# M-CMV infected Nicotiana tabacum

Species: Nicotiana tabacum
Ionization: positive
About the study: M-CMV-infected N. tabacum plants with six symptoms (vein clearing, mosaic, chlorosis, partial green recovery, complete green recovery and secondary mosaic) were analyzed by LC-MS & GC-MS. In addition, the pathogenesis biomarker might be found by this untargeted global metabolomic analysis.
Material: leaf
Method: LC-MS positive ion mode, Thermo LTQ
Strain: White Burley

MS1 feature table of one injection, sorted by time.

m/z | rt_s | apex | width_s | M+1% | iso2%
244.1 | 291 | 4.0e5 | 2 | - | -
266.3 | 291 | 1.3e5 | 2 | 26 | 17
245.2 | 291 | 1.2e5 | 2 | 17 | -
240.1 | 291 | 1.2e5 | 2 | 25 | -
214.3 | 291 | 9.5e4 | 2 | 21 | -
230.3 | 292 | 8.3e4 | 3 | 26 | -
450.2 | 293 | 2.2e5 | 3 | 24 | 8
282.3 | 293 | 1.2e5 | 3 | 25 | -
455.4 | 293 | 1.1e5 | 4 | 35 | 13
186.2 | 293 | 2.8e5 | 2 | 18 | -
228.2 | 293 | 2.4e5 | 2 | 21 | -
288.4 | 293 | 2.0e5 | 2 | - | -
345.4 | 295 | 1.1e5 | 2 | - | -
340.1 | 295 | 1.2e5 | 2 | - | -
287.2 | 295 | 9.9e4 | 2 | - | -
288.4 | 296 | 2.6e5 | 2 | 22 | -
393.4 | 297 | 6.2e5 | 3 | 25 | 6
388.0 | 297 | 5.0e5 | 3 | 20 | -
197.1 | 297 | 9.5e4 | 3 | - | -
348.2 | 297 | 1.7e6 | 2 | 20 | 4
353.3 | 297 | 6.1e5 | 2 | 21 | 7
404.2 | 297 | 4.9e5 | 2 | 30 | 4
347.7 | 297 | 3.5e5 | 3 | - | -
683.1 | 297 | 2.3e5 | 2 | 33 | 10
356.1 | 297 | 1.9e5 | 3 | - | -
291.3 | 297 | 1.6e5 | 2 | 19 | -
303.3 | 297 | 1.3e5 | 3 | - | -
213.2 | 297 | 9.6e4 | 2 | - | -
762.5 | 297 | 7.9e4 | 3 | - | -
387.4 | 297 | 7.8e4 | 4 | - | -
739.6 | 297 | 1.1e5 | 2 | - | -
225.3 | 297 | 9.6e4 | 2 | - | -
734.1 | 297 | 9.4e4 | 2 | 47 | 21
95.5 | 298 | 2.5e5 | 6 | - | -
96.1 | 299 | 1.1e6 | 7 | - | -
158.2 | 299 | 9.7e4 | 2 | - | -
507.4 | 300 | 1.9e5 | 2 | 31 | -
502.2 | 300 | 1.8e5 | 2 | 44 | 6
302.4 | 300 | 1.2e5 | 2 | - | -
346.4 | 300 | 7.9e4 | 4 | - | -
316.4 | 302 | 1.7e5 | 3 | - | -
361.4 | 302 | 2.8e5 | 3 | 26 | -
356.0 | 303 | 4.7e5 | 3 | 21 | 5
311.2 | 303 | 1.9e5 | 2 | - | -
344.3 | 303 | 8.0e4 | 5 | - | -
328.1 | 304 | 2.5e5 | 3 | 27 | -
330.3 | 304 | 1.6e5 | 2 | 26 | -
333.4 | 304 | 1.1e5 | 3 | - | -
284.5 | 304 | 9.8e4 | 2 | - | -
298.4 | 304 | 9.2e4 | 3 | - | -
275.2 | 304 | 2.3e5 | 2 | 20 | 12
631.5 | 305 | 8.3e4 | 2 | 40 | 18
626.2 | 305 | 8.2e4 | 2 | 26 | -
332.1 | 307 | 1.3e6 | 2 | 23 | 3
337.3 | 307 | 6.3e5 | 2 | - | -
287.2 | 307 | 1.2e5 | 2 | - | -
345.4 | 307 | 1.2e5 | 5 | - | -
95.6 | 307 | 2.6e5 | 2 | - | -
432.1 | 308 | 2.8e6 | 2 | 25 | 4
437.3 | 308 | 5.0e5 | 2 | 25 | 5
846.0 | 308 | 1.3e5 | 1 | - | -
294.2 | 308 | 8.5e4 | 2 | - | -
248.0 | 308 | 2.6e5 | 2 | 16 | -
759.1 | 308 | 8.5e4 | 2 | 48 | -
234.1 | 308 | 7.7e4 | 3 | - | -
338.2 | 309 | 1.9e5 | 3 | 25 | -
343.4 | 309 | 1.6e5 | 2 | - | -
303.3 | 309 | 1.5e5 | 2 | - | -
652.1 | 309 | 1.4e5 | 3 | 37 | -
305.2 | 309 | 1.2e5 | 3 | - | -
657.5 | 309 | 1.0e5 | 2 | 40 | -
640.3 | 310 | 9.3e5 | 2 | 27 | 8
645.5 | 310 | 7.9e5 | 2 | 35 | 9
328.2 | 311 | 1.4e5 | 3 | - | -
86.8 | 311 | 3.9e5 | 78 | - | -
244.1 | 312 | 3.9e5 | 3 | 19 | -
95.6 | 312 | 2.6e5 | 3 | - | -
687.4 | 312 | 2.0e5 | 2 | 32 | 11
370.2 | 313 | 9.8e4 | 3 | 31 | -
407.4 | 313 | 8.1e4 | 3 | 28 | -
654.2 | 314 | 1.7e6 | 2 | 27 | 7
659.5 | 314 | 1.0e6 | 2 | 38 | 9
727.1 | 314 | 8.0e4 | 2 | 53 | -
324.4 | 315 | 8.2e6 | 2 | 24 | 3
346.4 | 315 | 1.1e6 | 2 | 24 | 4
647.2 | 315 | 1.0e6 | 2 | - | -
669.5 | 315 | 5.0e5 | 2 | 47 | -
322.5 | 315 | 2.3e5 | 2 | - | -
668.6 | 315 | 2.2e5 | 2 | - | -
345.4 | 315 | 2.1e5 | 3 | - | -
377.3 | 315 | 1.7e5 | 3 | - | -
649.4 | 315 | 1.3e5 | 2 | - | -
378.2 | 315 | 1.0e5 | 3 | 25 | -
904.2 | 315 | 9.5e4 | 12 | - | -
323.5 | 315 | 8.0e5 | 3 | - | -
301.3 | 315 | 1.0e5 | 3 | - | -
296.2 | 315 | 1.7e5 | 2 | 25 | -
294.2 | 315 | 7.8e4 | 2 | - | -
235.1 | 316 | 9.7e4 | 3 | - | -
340.2 | 316 | 3.7e5 | 2 | 24 | -
701.5 | 316 | 2.8e5 | 2 | 31 | 11
360.4 | 316 | 1.4e5 | 2 | - | -
671.6 | 316 | 1.3e5 | 2 | 34 | 21
666.3 | 316 | 1.2e5 | 2 | 38 | -
339.5 | 316 | 1.1e5 | 4 | - | -
696.3 | 316 | 1.1e5 | 2 | 49 | 19
384.2 | 316 | 7.8e4 | 4 | 30 | -
249.3 | 317 | 1.6e5 | 2 | 23 | -
338.5 | 317 | 2.8e5 | 4 | - | -
360.1 | 318 | 9.8e5 | 2 | 21 | 4
365.4 | 318 | 3.3e5 | 2 | 23 | -
95.6 | 318 | 1.8e5 | 6 | - | -
287.2 | 319 | 9.3e4 | 2 | - | -
295.3 | 319 | 4.5e5 | 3 | - | -
96.1 | 319 | 3.6e5 | 11 | - | -
279.1 | 319 | 5.7e6 | 3 | 16 | 2
579.0 | 319 | 1.3e6 | 2 | 26 | 7
295.7 | 319 | 8.8e5 | 3 | 11 | 3
301.2 | 319 | 8.6e5 | 3 | 21 | -
509.5 | 319 | 1.6e5 | 2 | 29 | -
504.2 | 319 | 1.4e5 | 2 | 17 | -
294.4 | 319 | 1.1e5 | 3 | - | -
573.8 | 320 | 8.2e5 | 3 | 6 | 4
578.3 | 320 | 1.4e5 | 3 | - | -
289.3 | 320 | 1.3e5 | 2 | - | -
572.3 | 320 | 1.2e5 | 3 | - | -
271.3 | 320 | 9.4e4 | 2 | - | -
399.3 | 321 | 9.7e4 | 1 | 20 | -
965.9 | 323 | 9.2e4 | 7 | 63 | -
699.6 | 324 | 4.6e5 | 2 | - | -
694.4 | 324 | 2.2e5 | 2 | 37 | -
310.3 | 324 | 9.2e4 | 2 | 35 | -
289.2 | 325 | 3.5e6 | 2 | 25 | 4
329.4 | 325 | 1.2e6 | 2 | 19 | 3
635.1 | 325 | 1.1e6 | 1 | 44 | -
271.3 | 325 | 1.0e6 | 2 | 26 | 6
306.2 | 325 | 3.9e5 | 2 | - | -
303.4 | 325 | 2.7e5 | 3 | - | -
559.6 | 325 | 2.6e5 | 1 | 37 | 10
307.3 | 325 | 1.4e5 | 2 | - | -
323.4 | 325 | 1.3e5 | 3 | - | -
577.4 | 325 | 1.3e5 | 2 | - | -
904.2 | 325 | 1.2e5 | 9 | 62 | 24
632.5 | 325 | 1.2e5 | 5 | 37 | -
95.6 | 325 | 1.1e5 | 5 | - | -
637.7 | 325 | 8.5e4 | 3 | - | -
578.4 | 325 | 7.7e4 | 3 | - | -
324.0 | 325 | 2.3e6 | 2 | 19 | 3
288.3 | 325 | 1.4e5 | 4 | - | -
304.1 | 326 | 1.2e6 | 2 | 18 | -
309.3 | 326 | 1.3e5 | 2 | 29 | -
664.4 | 326 | 8.5e4 | 2 | - | -
937.8 | 326 | 6.5e5 | 4 | 59 | 20
932.4 | 326 | 2.4e5 | 5 | 45 | -
537.5 | 327 | 1.0e5 | 2 | 39 | -
297.3 | 327 | 9.4e4 | 3 | 21 | -
268.2 | 328 | 1.2e5 | 2 | 22 | -
316.2 | 329 | 1.2e5 | 5 | 34 | -
559.3 | 329 | 7.8e4 | 1 | - | -
289.2 | 329 | 2.0e6 | 2 | 21 | 3
306.1 | 329 | 1.4e6 | 2 | 18 | 2
635.2 | 329 | 1.2e6 | 2 | 36 | 8
271.3 | 329 | 7.9e5 | 2 | 25 | -
329.4 | 329 | 7.3e5 | 2 | 25 | 5
303.4 | 329 | 1.2e5 | 2 | - | -
560.6 | 329 | 9.1e4 | 2 | - | -
325.1 | 329 | 7.7e4 | 2 | - | -
323.3 | 329 | 1.3e5 | 2 | - | -
634.6 | 329 | 1.0e5 | 2 | - | -
799.8 | 330 | 4.9e5 | 3 | 52 | 16
794.4 | 330 | 2.7e5 | 3 | 47 | 14
682.1 | 330 | 2.2e5 | 5 | - | -
318.2 | 330 | 8.8e4 | 5 | - | -
379.2 | 331 | 3.8e5 | 2 | 25 | 5
758.7 | 331 | 3.1e5 | 5 | 43 | -
780.7 | 332 | 1.6e5 | 3 | 46 | 17
769.8 | 333 | 9.0e5 | 3 | 42 | 13
764.4 | 333 | 5.1e5 | 3 | 43 | 18
763.7 | 333 | 9.2e4 | 3 | - | -
367.5 | 333 | 8.4e4 | 17 | - | -
86.3 | 335 | 8.2e4 | 6 | - | -
332.2 | 337 | 2.1e5 | 2 | 22 | 6
904.5 | 337 | 1.2e5 | 7 | - | -
705.9 | 337 | 9.2e4 | 9 | - | -
687.8 | 337 | 1.1e5 | 9 | 40 | -
308.1 | 337 | 1.1e5 | 3 | - | -
903.8 | 338 | 7.8e4 | 8 | - | -
95.6 | 338 | 9.2e4 | 2 | - | -
372.2 | 338 | 7.8e4 | 2 | 24 | -
959.8 | 339 | 1.2e6 | 3 | 50 | 17
954.4 | 339 | 3.7e5 | 3 | 53 | 22
444.3 | 339 | 2.7e5 | 3 | 27 | 6
536.2 | 340 | 2.2e5 | 3 | 51 | -
681.4 | 340 | 9.3e4 | 6 | - | -
699.7 | 341 | 1.8e5 | 18 | - | -
412.3 | 341 | 1.2e5 | 2 | 31 | 7
904.2 | 341 | 9.9e4 | 5 | 61 | -
706.6 | 342 | 1.0e5 | 9 | - | -
95.5 | 342 | 9.2e4 | 5 | - | -
878.8 | 343 | 1.0e5 | 8 | - | -
888.4 | 343 | 1.9e5 | 11 | - | -
915.7 | 343 | 1.4e5 | 6 | 41 | 26
904.6 | 343 | 1.4e5 | 6 | - | -
701.6 | 343 | 1.3e5 | 24 | 50 | 26
706.2 | 343 | 1.2e5 | 11 | - | -
879.9 | 343 | 1.1e5 | 13 | - | -
306.2 | 343 | 1.7e5 | 2 | 23 | -
685.2 | 344 | 7.6e4 | 5 | - | -
772.5 | 345 | 1.3e5 | 4 | 50 | -
777.8 | 346 | 2.8e5 | 5 | 47 | -
700.6 | 346 | 2.7e5 | 23 | - | -
630.5 | 346 | 2.0e5 | 3 | 45 | 12
348.2 | 346 | 6.8e5 | 2 | 16 | 3
914.4 | 346 | 1.3e5 | 10 | - | -
684.2 | 346 | 1.3e5 | 5 | - | -
353.4 | 347 | 3.3e5 | 2 | 23 | 5
683.3 | 347 | 1.5e5 | 2 | - | -
880.9 | 348 | 7.7e4 | 16 | - | -
756.7 | 350 | 2.2e5 | 4 | 39 | 19
941.9 | 350 | 1.8e5 | 4 | 52 | 21
782.7 | 351 | 1.8e5 | 3 | 48 | -
771.8 | 351 | 1.5e5 | 3 | - | -
804.8 | 351 | 1.1e5 | 7 | 40 | -
803.9 | 354 | 1.1e5 | 5 | - | -
599.4 | 356 | 7.7e4 | 3 | 34 | -
815.8 | 357 | 6.9e5 | 10 | 52 | 14
680.3 | 357 | 2.3e5 | 4 | 57 | 16
663.6 | 357 | 2.2e5 | 4 | 41 | 11
837.8 | 358 | 9.8e5 | 2 | 55 | 14
939.9 | 359 | 1.7e5 | 5 | 64 | -
797.8 | 360 | 8.3e5 | 3 | 47 | 14
791.6 | 360 | 9.6e4 | 24 | - | -
815.1 | 360 | 9.1e4 | 13 | - | -
792.4 | 360 | 9.1e5 | 3 | 48 | 13
391.2 | 360 | 3.4e5 | 2 | 34 | 9
775.8 | 361 | 1.7e5 | 5 | 49 | -
388.0 | 361 | 1.5e5 | 2 | 19 | -
770.4 | 361 | 1.0e5 | 4 | 57 | 21
376.2 | 362 | 8.7e5 | 2 | 23 | 4
739.1 | 362 | 3.7e5 | 2 | 34 | 13
714.4 | 362 | 1.2e5 | 3 | 38 | 16
381.5 | 362 | 3.0e5 | 2 | 23 | 5
736.9 | 362 | 7.7e4 | 3 | - | -
796.5 | 364 | 1.5e5 | 5 | - | -
668.5 | 364 | 1.1e5 | 2 | 27 | 28
801.8 | 364 | 4.1e5 | 4 | - | -
672.9 | 364 | 1.7e5 | 3 | 47 | 14
650.5 | 365 | 3.4e5 | 7 | 42 | 11
706.1 | 365 | 8.0e4 | 3 | 43 | -
809.7 | 366 | 2.6e5 | 2 | - | -
410.2 | 366 | 1.2e5 | 3 | - | -
409.1 | 366 | 1.1e5 | 4 | - | -
880.4 | 366 | 7.7e4 | 4 | - | -
806.1 | 367 | 8.8e6 | 2 | - | -
395.3 | 367 | 7.1e6 | 3 | 26 | 4
811.3 | 367 | 3.3e6 | 2 | 51 | 14
411.8 | 367 | 9.2e5 | 3 | 17 | 4
417.4 | 367 | 4.2e5 | 3 | 23 | 7
410.5 | 367 | 2.2e5 | 3 | - | -
826.6 | 367 | 1.4e5 | 3 | 59 | 21
409.6 | 367 | 1.3e5 | 3 | - | -
802.9 | 367 | 6.1e5 | 2 | - | -
790.6 | 367 | 1.9e5 | 16 | - | -
408.6 | 367 | 8.2e4 | 4 | - | -
610.4 | 368 | 2.0e5 | 3 | 54 | -
965.8 | 369 | 9.0e4 | 4 | 67 | -
589.6 | 369 | 1.3e5 | 3 | 47 | 17
650.5 | 369 | 1.3e5 | 5 | - | -
608.5 | 370 | 8.1e5 | 4 | 39 | -
967.9 | 370 | 1.1e5 | 4 | 48 | 21
912.0 | 370 | 8.1e4 | 6 | - | -
904.3 | 370 | 1.1e5 | 6 | - | -
634.5 | 371 | 3.0e5 | 5 | 41 | 14
881.0 | 372 | 8.2e4 | 5 | 45 | -
931.8 | 373 | 1.9e5 | 2 | 63 | 23
926.5 | 373 | 1.3e5 | 3 | 66 | 29
912.5 | 373 | 1.1e5 | 8 | 79 | -
926.4 | 374 | 1.3e5 | 3 | 64 | 29
888.5 | 374 | 1.2e5 | 10 | - | -
880.1 | 374 | 8.9e4 | 14 | - | -
914.5 | 375 | 1.3e5 | 10 | 51 | 29
682.0 | 375 | 1.1e5 | 6 | - | -
160.9 | 375 | 1.1e5 | 11 | - | -
768.4 | 375 | 1.1e5 | 5 | 50 | 27
700.5 | 376 | 1.9e5 | 9 | 39 | -
780.7 | 376 | 7.9e4 | 3 | 55 | 22
186.8 | 377 | 1.4e5 | 5 | - | -
904.2 | 377 | 1.3e5 | 3 | 41 | -
198.9 | 379 | 1.3e5 | 17 | - | -
93.0 | 381 | 8.8e4 | 17 | - | -
97.8 | 381 | 9.1e4 | 18 | - | -
96.7 | 383 | 2.5e6 | 17 | - | -
95.7 | 385 | 4.0e5 | 3 | - | -
195.2 | 385 | 8.8e4 | 15 | - | -
304.1 | 385 | 1.2e5 | 43 | - | -
195.9 | 386 | 2.7e5 | 23 | - | -
180.1 | 386 | 8.8e4 | 36 | - | -
198.0 | 388 | 1.3e5 | 32 | - | -
95.7 | 394 | 2.0e5 | 8 | - | -
96.1 | 401 | 2.3e5 | 9 | - | -
